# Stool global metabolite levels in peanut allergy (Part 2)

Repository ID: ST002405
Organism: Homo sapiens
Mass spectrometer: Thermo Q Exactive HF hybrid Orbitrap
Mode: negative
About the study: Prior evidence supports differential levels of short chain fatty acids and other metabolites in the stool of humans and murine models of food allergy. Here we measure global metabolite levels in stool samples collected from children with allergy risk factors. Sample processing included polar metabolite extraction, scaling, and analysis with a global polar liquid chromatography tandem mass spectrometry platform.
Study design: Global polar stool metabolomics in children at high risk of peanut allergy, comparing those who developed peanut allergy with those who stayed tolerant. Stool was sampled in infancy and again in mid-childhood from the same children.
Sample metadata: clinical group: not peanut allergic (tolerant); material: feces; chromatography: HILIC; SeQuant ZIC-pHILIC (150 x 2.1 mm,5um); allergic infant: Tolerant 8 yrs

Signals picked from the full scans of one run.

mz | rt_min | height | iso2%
143.071 | 22.98 | 3.6e4 | -
129.055 | 23.00 | 3.8e4 | -
101.023 | 23.04 | 4.3e4 | -
117.019 | 23.07 | 3.9e4 | -
94.963 | 23.07 | 3.7e4 | -
89.039 | 23.09 | 5.6e4 | -
93.018 | 23.19 | 4.8e4 | -
89.008 | 23.22 | 5.4e4 | -
117.018 | 23.28 | 4.0e4 | -
89.008 | 23.39 | 5.6e4 | -
94.963 | 23.39 | 3.3e4 | -
96.959 | 23.41 | 3.3e4 | -
89.039 | 23.43 | 5.2e4 | -
93.018 | 23.45 | 4.3e4 | -
143.071 | 23.45 | 4.1e4 | -
96.976 | 23.45 | 4.0e4 | -
115.039 | 23.45 | 3.3e4 | -
222.914 | 23.47 | 1.2e5 | -
122.967 | 23.49 | 1.3e5 | -
101.023 | 23.54 | 4.0e4 | -
128.035 | 23.54 | 3.8e4 | -
117.018 | 23.58 | 4.7e4 | -
91.039 | 23.60 | 7.1e4 | -
89.038 | 23.60 | 5.9e4 | -
94.996 | 23.60 | 3.3e4 | -
75.008 | 23.62 | 3.6e4 | -
122.967 | 23.66 | 1.1e5 | -
91.038 | 23.66 | 6.3e4 | -
105.935 | 23.66 | 3.6e4 | -
93.018 | 23.71 | 4.0e4 | -
96.959 | 23.71 | 3.6e4 | -
128.035 | 23.73 | 3.4e4 | -
134.960 | 23.77 | 9.1e4 | -
129.055 | 23.77 | 4.7e4 | -
93.000 | 23.81 | 8.1e4 | -
91.039 | 23.81 | 7.6e4 | -
89.039 | 23.90 | 5.8e4 | -
93.018 | 23.92 | 4.2e4 | -
117.018 | 23.97 | 4.2e4 | -
101.023 | 23.97 | 4.0e4 | -
115.039 | 23.99 | 3.7e4 | -
96.976 | 23.99 | 3.4e4 | -
74.990 | 24.01 | 6.6e4 | -
128.035 | 24.01 | 3.6e4 | -
105.935 | 24.01 | 3.5e4 | -
75.008 | 24.10 | 3.3e4 | -
93.018 | 24.14 | 3.6e4 | -
128.034 | 24.14 | 3.4e4 | -
96.976 | 24.16 | 3.6e4 | -
105.935 | 24.20 | 3.8e4 | -
89.008 | 24.22 | 5.9e4 | -
93.018 | 24.22 | 4.3e4 | -
94.963 | 24.27 | 3.6e4 | -
121.029 | 24.31 | 2.0e5 | -
93.018 | 24.38 | 3.4e4 | -
91.039 | 24.40 | 7.6e4 | -
115.039 | 24.40 | 3.5e4 | -
89.008 | 24.42 | 5.3e4 | -
96.976 | 24.55 | 3.5e4 | -
101.023 | 24.57 | 3.7e4 | -
128.035 | 24.57 | 3.5e4 | -
89.039 | 24.59 | 6.1e4 | -
129.055 | 24.59 | 5.1e4 | -
93.018 | 24.59 | 3.8e4 | -
105.935 | 24.59 | 3.7e4 | -
76.990 | 24.59 | 3.6e4 | -
91.036 | 24.59 | 3.3e4 | -
116.071 | 24.63 | 6.7e4 | -
262.907 | 24.67 | 4.7e4 | -
143.071 | 24.82 | 3.7e4 | -
105.935 | 24.84 | 4.0e4 | -
89.008 | 24.87 | 6.1e4 | -
117.018 | 24.87 | 3.8e4 | -
91.039 | 24.93 | 7.0e4 | -
312.902 | 24.93 | 5.3e4 | -
280.898 | 25.02 | 3.9e4 | -
101.023 | 25.02 | 3.8e4 | -
333.880 | 25.04 | 3.6e4 | -
94.963 | 25.06 | 3.6e4 | -
105.935 | 25.10 | 3.8e4 | -
117.018 | 25.12 | 4.5e4 | -
93.018 | 25.17 | 4.5e4 | -
117.018 | 25.19 | 4.3e4 | -
128.035 | 25.21 | 4.2e4 | -
96.976 | 25.23 | 3.6e4 | -
101.023 | 25.23 | 3.6e4 | -
98.966 | 25.23 | 3.4e4 | -
130.087 | 25.25 | 6.9e4 | -
115.039 | 25.25 | 3.9e4 | -
76.969 | 25.25 | 3.9e4 | -
172.957 | 25.27 | 4.4e4 | -
89.008 | 25.29 | 6.2e4 | -
89.038 | 25.29 | 5.6e4 | -
238.913 | 25.29 | 3.5e4 | -
91.005 | 25.29 | 3.3e4 | -
328.879 | 25.31 | 5.3e4 | -
291.895 | 25.33 | 8.0e4 | -
250.920 | 25.33 | 5.8e4 | -
300.894 | 25.33 | 4.2e4 | -
115.039 | 25.36 | 4.1e4 | -
128.034 | 25.42 | 4.2e4 | -
120.971 | 25.42 | 3.5e4 | -
91.039 | 25.48 | 7.3e4 | -
100.966 | 25.48 | 4.8e4 | -
96.976 | 25.48 | 3.3e4 | -
89.038 | 25.50 | 3.8e4 | -
94.963 | 25.50 | 3.3e4 | -
101.023 | 25.55 | 3.9e4 | -
129.091 | 25.55 | 3.5e4 | -
89.008 | 25.57 | 6.8e4 | -
93.018 | 25.57 | 4.0e4 | -
115.039 | 25.57 | 3.4e4 | -
101.003 | 25.61 | 4.4e4 | -
105.935 | 25.63 | 5.0e4 | -
100.966 | 25.63 | 4.8e4 | -
89.039 | 25.68 | 6.6e4 | -
94.963 | 25.68 | 3.7e4 | -
96.976 | 25.70 | 3.4e4 | -
93.000 | 25.72 | 8.4e4 | -
101.023 | 25.72 | 3.7e4 | -
91.039 | 25.76 | 8.2e4 | -
344.877 | 25.76 | 6.7e4 | -
303.902 | 25.76 | 6.3e4 | -
394.851 | 25.76 | 5.0e4 | -
101.980 | 25.76 | 3.4e4 | -
312.902 | 25.80 | 4.7e4 | -
143.071 | 25.80 | 4.4e4 | -
283.906 | 25.82 | 5.7e4 | -
397.859 | 25.82 | 4.5e4 | -
116.071 | 25.84 | 6.7e4 | -
93.018 | 25.84 | 5.1e4 | -
117.018 | 25.84 | 5.1e4 | -
101.003 | 25.84 | 4.0e4 | -
98.024 | 25.87 | 3.3e4 | -
89.008 | 25.91 | 6.6e4 | -
356.885 | 25.91 | 6.2e4 | -
100.966 | 25.91 | 5.1e4 | -
94.962 | 25.91 | 3.3e4 | -
129.055 | 25.95 | 5.2e4 | -
91.039 | 25.97 | 7.0e4 | -
88.039 | 25.97 | 4.9e4 | -
101.023 | 25.97 | 3.4e4 | -
94.996 | 25.97 | 3.3e4 | -
336.888 | 26.01 | 6.0e4 | -
89.039 | 26.07 | 7.2e4 | -
105.935 | 26.07 | 3.8e4 | -
100.967 | 26.10 | 6.8e4 | -
101.003 | 26.10 | 5.0e4 | -
389.870 | 26.10 | 4.8e4 | -
93.018 | 26.10 | 4.6e4 | -
94.963 | 26.10 | 3.5e4 | -
115.039 | 26.10 | 3.3e4 | -
116.071 | 26.20 | 7.1e4 | -
440.860 | 26.20 | 6.9e4 | -
128.034 | 26.20 | 4.1e4 | -
484.850 | 26.20 | 4.0e4 | -
91.005 | 26.20 | 3.7e4 | -
144.943 | 26.20 | 3.3e4 | -
74.990 | 26.22 | 7.5e4 | -
89.008 | 26.22 | 7.1e4 | -
143.071 | 26.22 | 4.3e4 | -
159.066 | 26.22 | 3.4e4 | -
92.033 | 26.24 | 4.1e4 | -
378.886 | 26.27 | 3.4e4 | -
140.977 | 26.29 | 1.2e5 | -
96.987 | 26.29 | 7.4e4 | -
91.039 | 26.29 | 7.1e4 | -
89.038 | 26.29 | 7.0e4 | -
824.725 | 26.29 | 3.6e4 | -
140.965 | 26.31 | 1.6e5 | -
129.055 | 26.31 | 4.2e4 | -
367.882 | 26.33 | 9.9e4 | -
93.018 | 26.33 | 4.4e4 | -
105.935 | 26.33 | 3.6e4 | -
98.966 | 26.33 | 3.3e4 | -
101.980 | 26.35 | 4.8e4 | -
101.023 | 26.35 | 3.5e4 | -
100.966 | 26.37 | 8.1e4 | -
89.008 | 26.37 | 6.8e4 | -
96.976 | 26.37 | 4.3e4 | -
356.904 | 26.37 | 4.0e4 | -
94.963 | 26.37 | 3.7e4 | -
91.005 | 26.37 | 3.6e4 | -
144.943 | 26.37 | 3.4e4 | -
334.896 | 26.40 | 1.9e5 | -
347.885 | 26.40 | 1.6e5 | -
115.076 | 26.40 | 1.4e5 | -
272.922 | 26.40 | 9.8e4 | -
206.949 | 26.40 | 9.2e4 | -
84.990 | 26.40 | 3.8e4 | -
101.980 | 26.40 | 3.4e4 | -
506.832 | 26.42 | 7.2e4 | -
612.797 | 26.42 | 6.2e4 | -
143.071 | 26.42 | 4.1e4 | -
417.855 | 26.42 | 4.0e4 | -
409.866 | 26.44 | 4.8e4 | -
128.035 | 26.44 | 4.0e4 | -
105.935 | 26.44 | 3.8e4 | -
76.969 | 26.46 | 4.5e4 | -
450.841 | 26.46 | 3.7e4 | -
92.033 | 26.46 | 3.5e4 | -
143.107 | 26.48 | 2.1e5 | -
121.029 | 26.48 | 1.7e5 | -
92.021 | 26.50 | 8.0e4 | -
311.891 | 26.50 | 5.2e4 | -
143.071 | 26.50 | 4.2e4 | -
156.942 | 26.52 | 2.4e5 | -
89.008 | 26.54 | 6.1e4 | -
364.873 | 26.54 | 4.4e4 | -
145.098 | 26.56 | 5.8e4 | -
89.039 | 26.63 | 6.9e4 | -
129.055 | 26.65 | 5.7e4 | -
101.023 | 26.65 | 4.1e4 | -
94.963 | 26.65 | 3.4e4 | -
96.976 | 26.67 | 4.1e4 | -
128.035 | 26.67 | 3.3e4 | -
94.963 | 26.71 | 3.5e4 | -
100.966 | 26.73 | 5.9e4 | -
143.071 | 26.73 | 3.8e4 | -
91.005 | 26.73 | 3.5e4 | -
89.008 | 26.78 | 6.6e4 | -
89.038 | 26.78 | 5.1e4 | -
92.033 | 26.82 | 4.2e4 | -
115.039 | 26.82 | 4.0e4 | -
300.894 | 26.82 | 4.0e4 | -
88.039 | 26.84 | 5.2e4 | -
105.935 | 26.84 | 3.4e4 | -
101.003 | 26.86 | 3.6e4 | -
128.034 | 26.88 | 3.7e4 | -
93.000 | 26.90 | 8.6e4 | -
89.008 | 26.90 | 6.3e4 | -
101.023 | 26.90 | 3.6e4 | -
117.018 | 26.95 | 4.1e4 | -
120.972 | 26.95 | 3.4e4 | -
89.038 | 26.97 | 4.7e4 | -
92.033 | 26.99 | 4.1e4 | -
121.029 | 27.01 | 1.7e5 | -
91.039 | 27.01 | 8.3e4 | -
120.972 | 27.01 | 3.9e4 | -
75.008 | 27.01 | 3.6e4 | -
166.054 | 27.05 | 7.8e4 | -
129.055 | 27.05 | 5.3e4 | -
128.034 | 27.05 | 3.8e4 | -
143.071 | 27.07 | 3.5e4 | -
93.018 | 27.10 | 4.1e4 | -
94.963 | 27.12 | 3.7e4 | -
76.990 | 27.12 | 3.3e4 | -
80.011 | 27.20 | 5.9e4 | -
134.960 | 27.22 | 8.7e4 | -
310.877 | 27.25 | 3.9e4 | -
115.039 | 27.25 | 3.6e4 | -
244.905 | 27.29 | 6.0e4 | -
143.071 | 27.29 | 3.7e4 | -
326.851 | 27.34 | 3.3e4 | -
204.913 | 27.36 | 1.9e5 | -
96.969 | 27.36 | 1.1e5 | -
171.139 | 27.36 | 6.7e4 | -
260.879 | 27.36 | 5.6e4 | -
162.939 | 27.38 | 4.5e4 | -
105.935 | 27.38 | 3.3e4 | -
92.021 | 27.40 | 6.9e4 | -
95.979 | 27.40 | 6.7e4 | -
91.005 | 27.42 | 4.0e4 | -
130.086 | 27.45 | 6.8e4 | -
129.055 | 27.45 | 4.5e4 | -
101.023 | 27.45 | 4.3e4 | -
116.071 | 27.47 | 6.5e4 | -
165.040 | 27.47 | 3.4e4 | -
156.913 | 27.49 | 8.5e4 | -
166.054 | 27.49 | 7.8e4 | -
134.960 | 27.49 | 5.9e4 | -
143.071 | 27.49 | 5.1e4 | -
95.979 | 27.49 | 4.5e4 | -
128.034 | 27.51 | 4.9e4 | -
97.983 | 27.54 | 1.2e5 | -
129.055 | 27.54 | 4.9e4 | -
159.066 | 27.54 | 3.7e4 | -
89.038 | 27.57 | 8.0e4 | -
118.963 | 27.57 | 4.6e4 | -
96.976 | 27.57 | 4.2e4 | -
123.980 | 27.57 | 3.6e4 | -
92.033 | 27.57 | 3.5e4 | -
116.935 | 27.59 | 1.1e5 | -
140.939 | 27.59 | 4.6e4 | -
98.024 | 27.59 | 4.5e4 | -
128.034 | 27.61 | 5.0e4 | -
160.986 | 27.63 | 2.2e5 | -
420.800 | 27.63 | 1.3e5 | -
89.008 | 27.63 | 6.4e4 | -
115.974 | 27.63 | 5.1e4 | -
117.018 | 27.63 | 5.0e4 | -
156.913 | 27.65 | 2.5e5 | -
116.936 | 27.65 | 1.6e5 | -
140.978 | 27.65 | 1.3e5 | -
74.967 | 27.65 | 1.0e5 | -
382.844 | 27.65 | 7.9e4 | -
145.098 | 27.65 | 7.2e4 | -
129.055 | 27.65 | 6.6e4 | -
200.909 | 27.65 | 6.4e4 | -
183.965 | 27.65 | 5.9e4 | -
198.855 | 27.65 | 5.4e4 | -
236.928 | 27.65 | 4.5e4 | -
294.851 | 27.65 | 4.5e4 | -
95.968 | 27.65 | 4.1e4 | -
340.813 | 27.65 | 4.1e4 | -
94.963 | 27.65 | 3.7e4 | -
96.988 | 27.65 | 3.7e4 | -
98.966 | 27.65 | 3.5e4 | -
200.941 | 27.67 | 2.2e5 | -
160.912 | 27.67 | 2.1e5 | -
119.001 | 27.67 | 1.7e5 | -
162.953 | 27.67 | 1.5e5 | -
116.981 | 27.67 | 1.4e5 | -
498.774 | 27.67 | 1.0e5 | -
536.730 | 27.67 | 8.9e4 | -
362.859 | 27.67 | 5.6e4 | -
145.949 | 27.67 | 5.5e4 | -
95.979 | 27.67 | 5.4e4 | -
278.852 | 27.67 | 5.3e4 | -
95.967 | 27.67 | 5.2e4 | -
636.686 | 27.67 | 4.8e4 | -
93.018 | 27.67 | 4.7e4 | -
422.798 | 27.67 | 4.5e4 | -
414.766 | 27.67 | 4.5e4 | -
115.039 | 27.67 | 4.0e4 | -
514.683 | 27.67 | 3.8e4 | -
94.963 | 27.67 | 3.5e4 | -
156.939 | 27.69 | 2.5e5 | 20
97.983 | 27.69 | 1.7e5 | -
358.799 | 27.69 | 1.4e5 | -
74.993 | 27.69 | 1.3e5 | -
116.071 | 27.69 | 7.2e4 | -
159.965 | 27.69 | 7.2e4 | -
256.870 | 27.69 | 6.2e4 | -
115.975 | 27.69 | 6.0e4 | -
161.957 | 27.69 | 4.5e4 | -
244.893 | 27.69 | 3.6e4 | -
174.985 | 27.69 | 3.4e4 | -
232.905 | 27.69 | 3.3e4 | -
177.931 | 27.71 | 2.4e5 | -
374.773 | 27.71 | 1.9e5 | -
282.887 | 27.71 | 1.8e5 | -
438.771 | 27.71 | 1.5e5 | -
144.954 | 27.71 | 1.1e5 | -
400.815 | 27.71 | 1.1e5 | -
294.825 | 27.71 | 1.0e5 | -
244.931 | 27.71 | 7.9e4 | -
474.730 | 27.71 | 7.7e4 | -
130.087 | 27.71 | 7.2e4 | -
117.954 | 27.71 | 6.1e4 | -
120.971 | 27.71 | 4.9e4 | -
123.980 | 27.71 | 4.8e4 | -
88.039 | 27.71 | 4.4e4 | -
156.951 | 27.71 | 4.4e4 | -
105.935 | 27.71 | 3.7e4 | -
242.895 | 27.74 | 2.5e5 | -
254.871 | 27.74 | 2.2e5 | -
254.863 | 27.74 | 1.5e5 | -
74.967 | 27.74 | 1.0e5 | -
89.039 | 27.74 | 8.5e4 | -
182.910 | 27.74 | 8.1e4 | -
92.021 | 27.74 | 7.3e4 | -
184.929 | 27.74 | 6.8e4 | -
161.944 | 27.74 | 6.7e4 | -
376.771 | 27.74 | 6.2e4 | -
322.841 | 27.74 | 6.1e4 | -
128.034 | 27.74 | 4.8e4 | -
538.728 | 27.74 | 4.8e4 | -
496.711 | 27.74 | 4.3e4 | -
238.885 | 27.76 | 1.1e5 | -
198.854 | 27.76 | 7.9e4 | -
172.925 | 27.76 | 5.6e4 | -
236.795 | 27.76 | 5.6e4 | -
430.739 | 27.76 | 5.5e4 | -
500.772 | 27.76 | 3.5e4 | -
116.981 | 27.78 | 1.9e5 | -
160.911 | 27.78 | 1.8e5 | -
117.962 | 27.78 | 1.1e5 | -
100.964 | 27.78 | 9.0e4 | -
139.944 | 27.78 | 7.9e4 | -
96.988 | 27.78 | 4.9e4 | -
101.023 | 27.78 | 4.2e4 | -
92.024 | 27.78 | 3.8e4 | -
160.985 | 27.80 | 2.1e5 | -
218.913 | 27.80 | 8.3e4 | -
140.004 | 27.80 | 7.9e4 | -
129.055 | 27.80 | 5.5e4 | -
512.685 | 27.80 | 5.3e4 | -
96.001 | 27.80 | 5.2e4 | -
598.730 | 27.80 | 5.0e4 | -
360.797 | 27.80 | 4.8e4 | -
117.018 | 27.80 | 4.3e4 | -
520.756 | 27.80 | 4.3e4 | -
91.036 | 27.80 | 4.0e4 | -
72.980 | 27.80 | 3.9e4 | -
638.685 | 27.80 | 3.6e4 | -
76.969 | 27.80 | 3.6e4 | -
94.996 | 27.80 | 3.3e4 | -
140.978 | 27.82 | 1.0e5 | -
240.857 | 27.82 | 6.6e4 | -
